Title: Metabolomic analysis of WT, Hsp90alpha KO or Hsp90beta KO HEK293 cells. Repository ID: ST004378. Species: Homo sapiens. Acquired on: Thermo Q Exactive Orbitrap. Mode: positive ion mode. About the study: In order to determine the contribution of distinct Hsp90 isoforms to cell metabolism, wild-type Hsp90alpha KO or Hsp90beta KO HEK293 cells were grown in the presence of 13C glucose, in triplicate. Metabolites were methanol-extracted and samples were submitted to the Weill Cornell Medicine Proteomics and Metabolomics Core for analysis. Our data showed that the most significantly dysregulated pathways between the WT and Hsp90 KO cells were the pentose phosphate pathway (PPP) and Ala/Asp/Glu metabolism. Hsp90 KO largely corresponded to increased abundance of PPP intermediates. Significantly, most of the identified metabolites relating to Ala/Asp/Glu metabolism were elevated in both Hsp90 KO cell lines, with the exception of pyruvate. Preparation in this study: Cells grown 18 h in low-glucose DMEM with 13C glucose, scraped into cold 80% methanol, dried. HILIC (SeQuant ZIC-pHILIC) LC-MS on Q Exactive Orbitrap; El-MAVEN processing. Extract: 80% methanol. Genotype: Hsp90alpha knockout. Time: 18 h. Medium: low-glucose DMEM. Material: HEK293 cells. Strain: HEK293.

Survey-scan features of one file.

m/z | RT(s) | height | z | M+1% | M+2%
319.161 | 701 | 1.0e5 | - | - | -
215.157 | 701 | 7.3e4 | - | - | -
198.097 | 701 | 6.1e4 | - | - | -
182.081 | 701 | 5.3e4 | - | - | -
156.102 | 701 | 4.9e4 | - | - | -
186.107 | 701 | 4.4e4 | - | - | -
77.317 | 701 | 3.9e4 | - | - | -
292.102 | 702 | 2.8e5 | 1 | 18 | -
315.129 | 702 | 2.4e5 | - | - | -
222.144 | 702 | 5.9e4 | - | - | -
228.027 | 702 | 5.6e4 | - | - | -
250.024 | 702 | 5.3e4 | - | - | -
280.112 | 702 | 4.9e4 | - | - | -
297.119 | 702 | 4.6e4 | - | - | -
199.169 | 702 | 3.3e4 | - | - | -
167.048 | 702 | 3.2e4 | - | - | -
290.145 | 703 | 3.6e5 | 1 | 11 | -
105.042 | 703 | 2.1e5 | - | - | -
825.186 | 703 | 9.8e4 | - | - | -
831.207 | 703 | 6.3e4 | - | - | -
464.235 | 703 | 4.5e4 | - | - | -
157.074 | 703 | 4.4e4 | - | - | -
383.122 | 703 | 4.3e4 | - | - | -
219.134 | 703 | 4.0e4 | - | - | -
234.077 | 704 | 6.7e4 | - | - | -
552.132 | 704 | 4.5e4 | - | - | -
182.032 | 704 | 3.8e4 | - | - | -
277.139 | 706 | 2.7e5 | 1 | 13 | -
530.150 | 706 | 2.7e5 | - | - | -
222.055 | 706 | 2.1e5 | - | - | -
546.113 | 706 | 1.6e5 | - | - | -
261.051 | 706 | 1.2e5 | - | - | -
258.109 | 706 | 1.1e5 | - | - | -
338.115 | 706 | 8.8e4 | - | - | -
498.145 | 706 | 7.3e4 | - | - | -
152.037 | 706 | 5.9e4 | - | - | -
295.150 | 706 | 5.6e4 | - | - | -
516.162 | 706 | 4.2e4 | - | - | -
102.131 | 706 | 3.9e4 | - | - | -
157.097 | 706 | 3.8e4 | - | - | -
420.057 | 706 | 3.5e4 | - | - | -
262.139 | 707 | 2.9e5 | - | - | -
428.122 | 707 | 8.7e4 | - | - | -
461.136 | 707 | 8.1e4 | - | - | -
140.002 | 707 | 7.5e4 | - | - | -
175.119 | 707 | 6.8e4 | - | - | -
527.141 | 707 | 5.3e4 | - | - | -
140.082 | 707 | 4.1e4 | - | - | -
202.107 | 707 | 3.8e4 | - | - | -
284.085 | 707 | 2.9e4 | - | - | -
406.140 | 708 | 1.9e5 | - | - | -
260.053 | 708 | 1.7e5 | - | - | -
88.021 | 708 | 1.5e5 | - | - | -
142.026 | 708 | 1.4e5 | - | - | -
390.198 | 708 | 8.7e4 | - | - | -
364.093 | 708 | 4.7e4 | - | - | -
237.196 | 708 | 4.6e4 | - | - | -
154.086 | 708 | 3.8e4 | - | - | -
186.112 | 708 | 3.5e4 | - | - | -
169.079 | 708 | 3.3e4 | - | - | -
284.053 | 708 | 3.2e4 | - | - | -
200.023 | 708 | 3.1e4 | - | - | -
146.165 | 708 | 3.1e4 | - | - | -
89.115 | 708 | 3.0e4 | - | - | -
320.021 | 709 | 1.9e5 | - | - | -
261.030 | 709 | 1.5e5 | - | - | -
301.170 | 709 | 1.2e5 | - | - | -
467.124 | 709 | 7.4e4 | - | - | -
248.067 | 709 | 6.8e4 | - | - | -
482.120 | 709 | 5.9e4 | - | - | -
278.994 | 709 | 5.7e4 | - | - | -
275.924 | 709 | 5.3e4 | - | - | -
259.092 | 709 | 5.3e4 | - | - | -
535.081 | 709 | 4.8e4 | - | - | -
267.038 | 709 | 4.8e4 | - | - | -
477.131 | 709 | 4.1e4 | - | - | -
531.155 | 709 | 3.9e4 | - | - | -
161.092 | 709 | 3.7e4 | - | - | -
191.128 | 709 | 3.5e4 | - | - | -
199.108 | 709 | 3.4e4 | - | - | -
276.155 | 710 | 3.8e5 | 1 | 11 | -
434.161 | 710 | 9.4e4 | - | - | -
322.016 | 710 | 8.7e4 | - | - | -
735.166 | 710 | 8.0e4 | - | - | -
158.081 | 710 | 7.8e4 | - | - | -
260.114 | 710 | 6.8e4 | - | - | -
501.061 | 710 | 6.8e4 | - | - | -
173.128 | 710 | 5.8e4 | - | - | -
165.113 | 710 | 5.1e4 | - | - | -
229.227 | 710 | 4.8e4 | - | - | -
452.133 | 710 | 4.4e4 | - | - | -
142.086 | 710 | 4.0e4 | - | - | -
758.220 | 710 | 4.0e4 | - | - | -
193.057 | 710 | 3.9e4 | - | - | -
614.161 | 710 | 3.7e4 | - | - | -
263.143 | 710 | 3.4e4 | - | - | -
174.112 | 710 | 3.4e4 | - | - | -
176.031 | 712 | 3.9e5 | - | - | -
224.073 | 712 | 3.5e5 | - | - | -
456.092 | 712 | 2.6e5 | - | - | -
88.021 | 712 | 1.7e5 | - | - | -
486.107 | 712 | 8.7e4 | - | - | -
656.177 | 712 | 7.3e4 | - | - | -
168.077 | 712 | 5.6e4 | - | - | -
177.069 | 712 | 4.6e4 | - | - | -
286.021 | 712 | 4.1e4 | - | - | -
337.079 | 712 | 4.0e4 | - | - | -
242.077 | 713 | 2.1e5 | - | - | -
255.064 | 713 | 1.7e5 | - | - | -
309.165 | 713 | 1.5e5 | - | - | -
261.119 | 713 | 1.1e5 | - | - | -
175.054 | 713 | 9.5e4 | - | - | -
450.105 | 713 | 8.6e4 | - | - | -
160.043 | 713 | 6.5e4 | - | - | -
156.113 | 713 | 6.0e4 | - | - | -
236.113 | 713 | 5.8e4 | - | - | -
667.128 | 713 | 5.7e4 | - | - | -
140.011 | 713 | 5.2e4 | - | - | -
187.108 | 713 | 3.7e4 | - | - | -
315.185 | 714 | 4.0e5 | - | - | -
519.127 | 714 | 3.6e5 | 1 | 17 | -
337.171 | 714 | 2.8e5 | - | - | -
187.071 | 714 | 2.7e5 | - | - | -
223.089 | 714 | 2.2e5 | - | - | -
173.021 | 714 | 2.1e5 | - | - | -
265.043 | 714 | 1.1e5 | - | - | -
756.179 | 714 | 9.7e4 | - | - | -
513.099 | 714 | 9.5e4 | - | - | -
437.121 | 714 | 9.2e4 | - | - | -
100.112 | 714 | 8.8e4 | - | - | -
131.081 | 714 | 6.6e4 | - | - | -
227.060 | 714 | 6.3e4 | - | - | -
178.053 | 714 | 6.2e4 | - | - | -
342.188 | 714 | 5.6e4 | - | - | -
650.103 | 714 | 4.4e4 | - | - | -
354.285 | 714 | 4.3e4 | - | - | -
150.091 | 714 | 3.6e4 | - | - | -
207.159 | 714 | 3.6e4 | - | - | -
160.097 | 714 | 3.4e4 | - | - | -
856.181 | 715 | 3.8e5 | 1 | 26 | -
750.663 | 715 | 1.3e5 | 2 | 58 | -
856.682 | 715 | 6.5e4 | 2 | 155 | -
172.152 | 715 | 5.2e4 | - | - | -
297.175 | 715 | 4.6e4 | - | - | -
198.037 | 716 | 3.5e5 | - | - | -
656.096 | 716 | 1.9e5 | - | - | -
730.162 | 716 | 8.3e4 | - | - | -
123.100 | 716 | 8.1e4 | - | - | -
359.096 | 716 | 7.0e4 | - | - | -
206.085 | 716 | 6.3e4 | - | - | -
961.699 | 716 | 6.0e4 | - | - | -
387.066 | 716 | 5.3e4 | - | - | -
756.138 | 716 | 5.2e4 | - | - | -
184.087 | 716 | 4.8e4 | - | - | -
228.097 | 716 | 4.4e4 | - | - | -
266.044 | 716 | 4.0e4 | - | - | -
305.172 | 716 | 3.5e4 | - | - | -
956.184 | 718 | 2.2e5 | 1 | 26 | -
223.091 | 718 | 1.9e5 | - | - | -
639.630 | 718 | 1.4e5 | 2 | 41 | -
861.657 | 718 | 9.5e4 | - | - | -
174.160 | 718 | 8.6e4 | - | - | -
320.075 | 718 | 7.7e4 | - | - | -
686.111 | 718 | 7.1e4 | - | - | -
212.068 | 718 | 7.0e4 | - | - | -
606.145 | 718 | 6.8e4 | - | - | -
75.100 | 718 | 6.2e4 | - | - | -
234.133 | 718 | 5.6e4 | - | - | -
212.001 | 718 | 5.4e4 | - | - | -
650.621 | 718 | 4.6e4 | - | - | -
616.104 | 718 | 4.5e4 | - | - | -
212.110 | 718 | 3.9e4 | - | - | -
745.148 | 719 | 2.7e5 | 2 | 48 | -
850.666 | 719 | 2.6e5 | 2 | 62 | -
216.014 | 719 | 2.1e5 | - | - | -
950.667 | 719 | 2.0e5 | 1 | 41 | -
475.075 | 719 | 2.0e5 | - | - | -
212.023 | 719 | 1.3e5 | - | - | -
154.097 | 719 | 8.4e4 | - | - | -
856.140 | 719 | 6.7e4 | - | - | -
124.076 | 719 | 6.4e4 | - | - | -
207.088 | 719 | 6.2e4 | - | - | -
409.073 | 719 | 5.4e4 | - | - | -
149.023 | 719 | 4.7e4 | - | - | -
201.811 | 719 | 4.7e4 | 3 | 54 | -
105.768 | 719 | 4.0e4 | - | - | -
961.658 | 719 | 3.6e4 | - | - | -
194.032 | 720 | 3.9e5 | - | - | -
257.042 | 720 | 2.8e5 | - | - | -
70.456 | 720 | 1.4e5 | - | - | -
739.632 | 720 | 1.4e5 | - | - | -
471.147 | 720 | 1.1e5 | - | - | -
956.685 | 720 | 1.0e5 | - | - | -
845.651 | 720 | 1.0e5 | - | - | -
165.006 | 720 | 9.7e4 | - | - | -
750.623 | 720 | 9.1e4 | - | - | -
396.112 | 720 | 8.1e4 | - | - | -
115.095 | 720 | 7.5e4 | - | - | -
958.663 | 720 | 6.7e4 | - | - | -
167.081 | 720 | 6.2e4 | - | - | -
313.163 | 720 | 6.0e4 | - | - | -
93.904 | 720 | 5.9e4 | - | - | -
70.455 | 720 | 5.8e4 | - | - | -
645.105 | 720 | 5.7e4 | - | - | -
740.134 | 720 | 5.7e4 | - | - | -
158.117 | 720 | 4.7e4 | - | - | -
249.098 | 720 | 2.8e4 | - | - | -
122.995 | 721 | 1.5e5 | - | - | -
271.116 | 721 | 1.1e5 | - | - | -
239.031 | 721 | 7.3e4 | - | - | -
99.366 | 721 | 6.6e4 | - | - | -
241.038 | 721 | 5.6e4 | - | - | -
97.076 | 721 | 5.1e4 | - | - | -
184.048 | 722 | 1.8e5 | - | - | -
123.979 | 722 | 1.4e5 | - | - | -
405.068 | 722 | 1.3e5 | - | - | -
867.132 | 722 | 1.0e5 | - | - | -
847.628 | 722 | 8.1e4 | - | - | -
99.055 | 722 | 5.9e4 | - | - | -
387.091 | 722 | 5.0e4 | - | - | -
327.049 | 722 | 5.0e4 | - | - | -
152.021 | 722 | 4.8e4 | - | - | -
251.185 | 722 | 4.6e4 | - | - | -
423.130 | 724 | 2.5e5 | - | - | -
235.092 | 724 | 2.1e5 | - | - | -
644.089 | 724 | 2.0e5 | - | - | -
325.043 | 724 | 1.8e5 | - | - | -
325.102 | 724 | 1.7e5 | - | - | -
330.060 | 724 | 1.7e5 | - | - | -
855.123 | 724 | 9.7e4 | - | - | -
133.074 | 724 | 9.0e4 | - | - | -
197.165 | 724 | 9.0e4 | - | - | -
167.045 | 724 | 7.4e4 | - | - | -
215.050 | 724 | 7.2e4 | - | - | -
204.123 | 724 | 7.1e4 | - | - | -
246.909 | 724 | 6.9e4 | - | - | -
186.034 | 724 | 6.0e4 | - | - | -
473.139 | 724 | 5.5e4 | - | - | -
185.165 | 724 | 5.3e4 | - | - | -
164.143 | 724 | 4.7e4 | - | - | -
850.107 | 725 | 3.3e5 | 1 | 29 | 21
263.124 | 725 | 2.4e5 | - | - | -
184.066 | 725 | 2.0e5 | - | - | -
416.117 | 725 | 1.2e5 | - | - | -
205.155 | 725 | 1.1e5 | - | - | -
259.048 | 725 | 6.3e4 | - | - | -
153.066 | 725 | 6.2e4 | - | - | -
99.367 | 725 | 5.3e4 | - | - | -
138.066 | 725 | 5.0e4 | - | - | -
458.153 | 725 | 4.4e4 | - | - | -
200.023 | 725 | 4.1e4 | - | - | -
74.613 | 725 | 3.8e4 | - | - | -
328.053 | 725 | 3.3e4 | - | - | -
615.154 | 726 | 2.0e5 | 1 | 29 | -
618.164 | 726 | 1.1e5 | - | - | -
230.140 | 726 | 1.0e5 | - | - | -
620.171 | 726 | 5.5e4 | - | - | -
446.128 | 726 | 3.8e4 | - | - | -
159.076 | 726 | 3.7e4 | - | - | -
79.352 | 726 | 3.1e4 | - | - | -
175.144 | 727 | 1.1e5 | - | - | -
146.081 | 727 | 5.9e4 | - | - | -
331.002 | 727 | 4.8e4 | - | - | -
308.057 | 727 | 4.6e4 | - | - | -
305.172 | 727 | 3.7e4 | - | - | -
161.092 | 727 | 3.4e4 | - | - | -
74.612 | 727 | 3.1e4 | - | - | -
484.276 | 728 | 1.9e5 | 1 | 25 | -
247.094 | 728 | 1.6e5 | - | - | -
202.071 | 728 | 1.5e5 | - | - | -
112.050 | 728 | 7.4e4 | - | - | -
158.096 | 728 | 6.6e4 | - | - | -
247.166 | 728 | 5.5e4 | - | - | -
822.133 | 728 | 5.4e4 | - | - | -
126.066 | 728 | 5.2e4 | - | - | -
223.091 | 728 | 5.0e4 | - | - | -
186.185 | 728 | 4.4e4 | - | - | -
645.091 | 728 | 4.3e4 | - | - | -
236.008 | 728 | 4.2e4 | - | - | -
170.117 | 728 | 4.1e4 | - | - | -
296.097 | 728 | 3.9e4 | - | - | -
293.097 | 730 | 1.7e5 | - | - | -
824.141 | 730 | 1.2e5 | 1 | 80 | -
241.049 | 730 | 9.6e4 | - | - | -
628.124 | 730 | 7.7e4 | 1 | 51 | -
228.232 | 730 | 5.2e4 | - | - | -
546.109 | 730 | 5.0e4 | - | - | -
302.117 | 730 | 4.7e4 | - | - | -
338.076 | 730 | 3.0e4 | - | - | -
827.149 | 730 | 2.9e4 | - | - | -
432.050 | 731 | 2.1e5 | - | - | -
415.122 | 731 | 2.1e5 | - | - | -
630.131 | 731 | 2.0e5 | - | - | -
631.135 | 731 | 1.5e5 | 1 | 31 | 27
636.151 | 731 | 7.7e4 | - | - | -
420.259 | 731 | 6.5e4 | - | - | -
661.054 | 731 | 4.6e4 | - | - | -
454.109 | 731 | 4.6e4 | - | - | -
421.142 | 731 | 4.1e4 | - | - | -
841.105 | 731 | 4.1e4 | - | - | -
250.093 | 731 | 3.9e4 | - | - | -
244.093 | 731 | 3.4e4 | - | - | -
249.054 | 732 | 3.6e5 | - | - | -
335.073 | 732 | 3.5e5 | 1 | 13 | -
385.127 | 732 | 2.6e5 | 1 | 16 | -
611.098 | 732 | 2.3e5 | 1 | 49 | -
252.064 | 732 | 1.8e5 | - | - | -
408.107 | 732 | 1.7e5 | - | - | -
158.045 | 732 | 1.4e5 | - | - | -
96.044 | 732 | 1.3e5 | - | - | -
373.137 | 732 | 1.2e5 | - | - | -
616.045 | 732 | 1.2e5 | - | - | -
830.158 | 732 | 1.0e5 | - | - | -
130.123 | 732 | 9.5e4 | - | - | -
141.066 | 732 | 9.0e4 | - | - | -
292.102 | 732 | 8.6e4 | - | - | -
427.052 | 732 | 8.3e4 | - | - | -
193.143 | 732 | 7.7e4 | - | - | -
190.071 | 732 | 7.2e4 | - | - | -
855.065 | 732 | 6.9e4 | - | - | -
618.122 | 732 | 6.3e4 | - | - | -
526.014 | 732 | 5.7e4 | - | - | -
621.061 | 732 | 5.4e4 | - | - | -
288.064 | 732 | 4.8e4 | - | - | -
102.131 | 732 | 3.7e4 | - | - | -
290.145 | 732 | 3.7e4 | - | - | -
232.118 | 732 | 3.4e4 | - | - | -
706.065 | 733 | 3.9e5 | 1 | 24 | 12
143.072 | 733 | 3.3e5 | - | - | -
150.086 | 733 | 2.6e5 | - | - | -
209.103 | 733 | 2.5e5 | - | - | -
619.125 | 733 | 2.4e5 | - | - | -
422.036 | 733 | 2.1e5 | - | - | -
450.018 | 733 | 1.5e5 | - | - | -
174.086 | 733 | 1.3e5 | - | - | -
711.081 | 733 | 1.3e5 | - | - | -
245.056 | 733 | 1.2e5 | - | - | -
310.020 | 733 | 1.2e5 | - | - | -
405.009 | 733 | 1.1e5 | - | - | -
712.085 | 733 | 1.0e5 | - | - | -
332.001 | 733 | 9.3e4 | - | - | -
191.093 | 733 | 8.9e4 | - | - | -
194.103 | 733 | 8.8e4 | - | - | -
127.039 | 733 | 8.4e4 | - | - | -
513.099 | 733 | 8.1e4 | - | - | -
402.102 | 733 | 6.6e4 | - | - | -
684.255 | 733 | 5.5e4 | - | - | -
220.474 | 733 | 5.1e4 | - | - | -
635.087 | 733 | 4.8e4 | - | - | -
367.116 | 733 | 4.8e4 | - | - | -
410.026 | 733 | 4.8e4 | - | - | -
390.144 | 733 | 4.7e4 | - | - | -
717.102 | 733 | 4.3e4 | - | - | -
120.056 | 733 | 4.0e4 | - | - | -
238.059 | 733 | 3.9e4 | - | - | -
136.048 | 733 | 3.7e4 | - | - | -
394.127 | 734 | 3.7e5 | 1 | 19 | -
207.097 | 734 | 3.2e5 | - | - | -
233.042 | 734 | 2.4e5 | - | - | -
630.070 | 734 | 1.5e5 | - | - | -
189.086 | 734 | 1.0e5 | - | - | -
208.100 | 734 | 9.5e4 | - | - | -
140.071 | 734 | 4.9e4 | - | - | -
508.003 | 734 | 4.2e4 | - | - | -
117.066 | 734 | 4.2e4 | - | - | -
98.060 | 734 | 4.1e4 | - | - | -
218.102 | 734 | 3.9e4 | - | - | -
636.090 | 734 | 3.8e4 | - | - | -
455.035 | 734 | 2.9e4 | - | - | -
263.027 | 734 | 2.8e4 | - | - | -
529.919 | 736 | 1.1e5 | - | - | -
127.050 | 736 | 4.7e4 | - | - | -
111.092 | 736 | 4.4e4 | - | - | -
205.118 | 736 | 4.1e4 | - | - | -
150.055 | 736 | 3.2e4 | - | - | -
212.029 | 737 | 1.0e5 | - | - | -
236.043 | 737 | 9.0e4 | - | - | -
137.046 | 737 | 8.7e4 | - | - | -
354.071 | 737 | 7.5e4 | - | - | -
173.056 | 737 | 6.0e4 | - | - | -
899.826 | 737 | 5.0e4 | - | - | -
449.953 | 737 | 4.9e4 | - | - | -
274.092 | 737 | 4.4e4 | - | - | -
126.128 | 737 | 3.8e4 | - | - | -
169.079 | 737 | 3.5e4 | - | - | -
204.073 | 737 | 3.3e4 | - | - | -
297.084 | 737 | 3.2e4 | - | - | -
146.980 | 738 | 2.3e5 | - | - | -
409.941 | 738 | 1.6e5 | - | - | -
490.892 | 738 | 1.0e5 | - | - | -
588.868 | 738 | 8.3e4 | - | - | -
703.871 | 738 | 8.2e4 | - | - | -
638.928 | 738 | 6.2e4 | - | - | -
341.003 | 738 | 5.3e4 | - | - | -
316.961 | 738 | 4.8e4 | - | - | -
247.047 | 738 | 4.4e4 | - | - | -
347.023 | 738 | 4.3e4 | - | - | -
349.054 | 738 | 3.9e4 | - | - | -
179.064 | 738 | 3.8e4 | - | - | -
231.026 | 738 | 3.8e4 | - | - | -
